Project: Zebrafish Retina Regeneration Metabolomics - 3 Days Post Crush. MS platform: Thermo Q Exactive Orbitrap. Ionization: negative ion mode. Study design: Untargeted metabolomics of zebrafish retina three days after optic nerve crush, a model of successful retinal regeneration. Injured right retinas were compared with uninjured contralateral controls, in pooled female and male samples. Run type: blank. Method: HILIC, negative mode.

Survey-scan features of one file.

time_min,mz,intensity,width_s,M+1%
7.06,192.932,2.5e4,55,-
7.06,323.885,2.2e4,22,-
7.06,318.848,2.2e4,18,-
7.06,224.908,2.0e4,24,-
7.06,130.058,1.7e4,5,-
7.08,157.011,1.3e5,77,-
7.08,391.840,5.3e4,79,-
7.09,343.834,4.0e4,86,-
7.09,219.851,3.8e4,129,-
7.09,174.001,3.0e4,57,-
7.11,203.055,5.3e4,137,-
7.11,145.941,4.4e4,152,-
7.11,159.892,2.4e4,31,-
7.13,112.983,2.6e4,8,-
7.13,393.835,2.3e4,39,-
7.13,182.896,2.1e4,15,-
7.13,188.031,1.9e4,13,-
7.13,158.892,1.9e4,7,-
7.13,138.030,1.6e4,10,-
7.13,172.946,1.6e4,9,-
7.15,146.045,7.3e4,9,-
7.15,161.045,2.1e4,24,-
7.16,139.974,1.9e4,6,-
7.16,249.924,1.7e4,9,-
7.16,134.922,1.6e4,8,-
7.18,228.994,4.8e4,166,-
7.18,408.823,2.8e4,55,-
7.18,477.832,2.3e4,41,-
7.18,181.991,2.1e4,36,-
7.20,112.986,2.7e4,14,-
7.20,136.891,2.3e4,7,-
7.20,153.030,1.6e4,9,-
7.22,154.904,3.5e4,52,-
7.23,386.841,4.0e4,99,-
7.23,152.903,3.0e4,53,-
7.23,164.101,2.2e4,39,-
7.23,128.958,2.1e4,17,-
7.23,276.927,1.7e4,12,-
7.25,332.869,7.4e4,30,-
7.25,268.878,4.6e4,54,-
